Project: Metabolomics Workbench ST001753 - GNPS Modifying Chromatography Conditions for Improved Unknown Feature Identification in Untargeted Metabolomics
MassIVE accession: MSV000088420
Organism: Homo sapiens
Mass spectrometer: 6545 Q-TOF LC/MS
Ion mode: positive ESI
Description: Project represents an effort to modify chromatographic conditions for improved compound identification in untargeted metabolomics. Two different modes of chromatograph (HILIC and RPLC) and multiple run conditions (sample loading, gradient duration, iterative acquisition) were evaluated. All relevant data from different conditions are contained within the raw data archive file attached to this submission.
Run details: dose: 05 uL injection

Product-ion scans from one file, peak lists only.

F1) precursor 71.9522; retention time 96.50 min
42.0335; 8 / 43.0552; 4 / 44.0499; 33 / 44.3498; 2 / 55.0168; 2 / 55.0539; 2 / 55.9346; 5 / 55.9558; 10 / 56.0495; 2 / 57.0576; 9 /
71.9519; 100

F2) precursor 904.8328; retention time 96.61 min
46.0656; 100 / 184.0730; 16 / 904.8287; 5

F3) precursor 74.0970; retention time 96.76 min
44.0500; 31 / 46.0655; 100 / 74.0962; 20

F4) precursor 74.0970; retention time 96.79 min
44.0500; 31 / 45.0578; 7 / 46.0655; 100 / 74.0967; 22

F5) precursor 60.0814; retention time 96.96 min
44.0499; 100 / 45.0577; 32 / 60.0808; 14

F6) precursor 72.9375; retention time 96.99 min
43.0174; 8 / 45.0336; 20 / 45.0454; 4 / 55.9346; 100 / 72.9370; 96

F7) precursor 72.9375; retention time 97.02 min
42.0332; 5 / 43.0177; 13 / 45.0340; 29 / 55.9346; 97 / 56.0489; 6 / 72.9371; 100

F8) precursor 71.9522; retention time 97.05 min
40.1812; 3 / 44.0501; 21 / 55.9365; 1 / 55.9571; 18 / 56.0487; 8 / 57.0581; 5 / 70.0653; 16 / 71.9518; 100

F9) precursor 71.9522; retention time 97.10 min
40.2086; 2 / 44.0495; 33 / 44.1670; 3 / 55.9572; 18 / 56.0277; 3 / 56.0507; 8 / 57.0549; 2 / 71.9519; 100

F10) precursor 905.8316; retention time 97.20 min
46.0655; 100 / 47.0697; 5 / 184.0729; 4 / 532.4088; 8 / 576.5002; 7 / 614.4819; 8 / 870.7231; 7 / 905.8220; 6

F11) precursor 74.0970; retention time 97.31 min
44.0499; 37 / 45.0575; 5 / 46.0654; 100 / 74.0962; 14

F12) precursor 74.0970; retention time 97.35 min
44.0499; 32 / 45.0575; 4 / 46.0654; 100 / 74.0964; 16

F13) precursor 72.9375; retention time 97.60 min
43.0176; 5 / 45.0157; 4 / 45.0223; 7 / 45.0337; 20 / 55.9346; 84 / 72.9374; 100

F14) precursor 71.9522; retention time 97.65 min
42.0338; 8 / 44.0500; 22 / 55.9339; 4 / 55.9572; 13 / 57.0559; 5 / 71.9516; 100

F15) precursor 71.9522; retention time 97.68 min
40.4136; 1 / 42.0339; 8 / 44.0500; 17 / 55.0557; 6 / 55.9350; 8 / 55.9571; 3 / 56.0484; 6 / 57.0559; 9 / 71.9518; 100

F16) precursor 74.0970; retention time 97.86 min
44.0501; 34 / 46.0655; 100 / 74.0967; 16

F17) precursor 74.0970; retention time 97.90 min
44.0501; 31 / 45.0585; 6 / 46.0656; 100 / 74.0968; 16

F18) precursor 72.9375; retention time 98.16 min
45.0345; 22 / 55.9346; 100 / 72.9370; 95

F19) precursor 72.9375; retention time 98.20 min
41.0392; 6 / 43.0178; 6 / 44.0133; 5 / 45.0340; 16 / 55.9345; 90 / 72.9372; 100

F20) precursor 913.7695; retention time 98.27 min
46.0659; 7 / 261.2207; 7 / 596.4694; 5 / 597.4844; 6 / 598.4891; 19 / 599.4995; 8 / 600.5030; 9 / 878.7283; 100 / 879.7339; 12

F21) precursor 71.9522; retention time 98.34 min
44.0504; 34 / 44.2809; 2 / 55.9562; 13 / 71.9520; 100

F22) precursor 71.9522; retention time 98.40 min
42.0332; 7 / 44.0498; 11 / 55.9355; 3 / 55.9567; 16 / 57.0579; 1 / 71.9519; 100

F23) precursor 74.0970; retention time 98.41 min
44.0501; 26 / 46.0656; 100 / 74.0965; 11

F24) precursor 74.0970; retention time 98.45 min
44.0500; 27 / 46.0656; 100 / 74.0965; 16

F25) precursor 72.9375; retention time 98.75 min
41.0394; 9 / 43.0189; 9 / 44.0496; 5 / 45.0341; 17 / 55.9347; 70 / 72.9368; 100

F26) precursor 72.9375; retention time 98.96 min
43.0181; 11 / 45.0338; 12 / 55.9347; 82 / 72.9370; 100

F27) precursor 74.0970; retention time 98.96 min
44.0498; 32 / 45.0580; 6 / 46.0656; 100 / 74.0966; 21

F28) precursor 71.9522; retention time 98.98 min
42.0350; 20 / 42.1483; 3 / 43.0551; 2 / 44.0493; 17 / 52.9376; 9 / 55.0528; 2 / 55.9361; 3 / 55.9574; 27 / 56.0503; 22 / 70.0661; 11 /
71.9522; 100

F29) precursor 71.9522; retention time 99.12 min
42.0335; 9 / 43.0290; 6 / 44.0124; 2 / 44.0500; 22 / 44.2485; 1 / 55.9339; 9 / 55.9576; 9 / 71.9517; 100

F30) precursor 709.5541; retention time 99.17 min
46.0657; 2 / 47.0614; 1 / 74.0976; 2 / 323.2014; 1 / 341.2078; 12 / 370.3492; 1 / 552.3219; 1 / 664.4573; 1 / 709.5508; 100

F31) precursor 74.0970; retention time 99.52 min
44.0502; 35 / 45.0580; 7 / 46.0655; 100 / 74.0963; 20

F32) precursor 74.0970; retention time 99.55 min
44.0500; 34 / 45.0574; 6 / 46.0656; 100 / 74.0965; 20

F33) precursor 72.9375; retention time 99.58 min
44.0133; 5 / 45.0350; 13 / 49.1620; 3 / 55.9347; 71 / 72.9373; 100

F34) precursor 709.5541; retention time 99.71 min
46.0657; 18 / 47.0630; 2 / 74.0967; 1 / 81.0686; 1 / 107.0846; 1 / 167.1441; 1 / 323.1985; 3 / 341.2094; 10 / 342.2114; 2 / 369.3511; 1 /
370.3527; 2 / 411.3458; 9 / 437.3650; 2 / 439.3797; 1 / 465.3927; 2 / 467.4066; 1 / 493.4241; 6 / 521.4565; 7 / 549.4896; 2 / 552.3311; 1 /
709.5515; 100

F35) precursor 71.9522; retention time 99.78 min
40.0195; 1 / 40.3177; 2 / 41.0379; 3 / 42.0342; 25 / 42.0598; 1 / 44.0497; 22 / 44.3106; 1 / 45.0335; 4 / 55.0557; 6 / 55.9336; 2 /
56.9632; 2 / 57.0578; 11 / 71.9523; 100

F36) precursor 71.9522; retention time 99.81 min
40.1869; 2 / 42.0346; 9 / 42.1793; 1 / 44.0503; 6 / 55.0546; 5 / 55.9349; 7 / 55.9577; 21 / 56.9352; 6 / 57.0576; 2 / 71.9517; 100

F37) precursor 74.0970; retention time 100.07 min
44.0499; 33 / 45.0582; 5 / 46.0655; 100 / 74.0968; 26

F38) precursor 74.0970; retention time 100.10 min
44.0501; 33 / 45.0575; 5 / 46.0656; 100 / 74.0965; 18

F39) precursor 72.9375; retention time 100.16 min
43.0178; 9 / 45.0335; 14 / 55.9345; 81 / 55.9564; 5 / 72.9370; 100

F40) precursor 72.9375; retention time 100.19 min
41.0382; 7 / 43.0172; 5 / 45.0336; 14 / 55.9345; 84 / 57.0572; 4 / 72.9373; 100

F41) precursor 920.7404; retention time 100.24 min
74.0970; 1 / 319.2206; 1 / 640.4913; 1 / 920.7358; 100

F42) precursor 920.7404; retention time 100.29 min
74.0975; 1 / 85.1008; 1 / 624.5010; 1 / 920.7382; 100

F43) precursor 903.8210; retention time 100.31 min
603.5341; 53 / 604.5369; 100 / 605.5395; 10 / 903.8185; 28

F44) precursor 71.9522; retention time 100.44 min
42.0341; 42 / 44.0495; 35 / 55.9344; 14 / 55.9575; 22 / 56.0490; 6 / 57.0578; 5 / 71.9519; 100

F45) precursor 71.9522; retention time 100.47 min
42.0344; 9 / 44.0495; 5 / 55.9343; 13 / 55.9569; 6 / 56.0487; 3 / 57.4107; 1 / 71.9518; 100

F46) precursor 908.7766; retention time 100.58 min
46.0649; 1 / 115.0747; 1 / 121.1004; 1 / 234.2317; 1 / 476.3429; 1 / 604.5357; 1 / 625.5189; 1 / 891.7029; 1 / 908.7729; 100

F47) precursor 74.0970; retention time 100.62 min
44.0501; 35 / 45.0579; 5 / 46.0654; 100 / 74.0965; 25

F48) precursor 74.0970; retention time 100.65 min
44.0501; 43 / 45.0576; 8 / 46.0655; 100 / 74.0967; 24

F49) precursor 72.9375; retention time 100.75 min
41.0385; 5 / 45.0341; 20 / 55.9350; 83 / 72.9376; 100

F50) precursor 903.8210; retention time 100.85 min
293.2090; 6 / 577.5157; 8 / 578.5180; 5 / 603.5328; 51 / 604.5377; 100 / 605.4780; 10 / 605.5405; 5 / 606.5535; 6 / 630.5501; 8 / 631.4883; 10 /
886.7850; 6 / 903.8133; 33

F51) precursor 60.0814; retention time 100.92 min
44.0499; 100 / 45.0578; 26 / 60.0810; 22
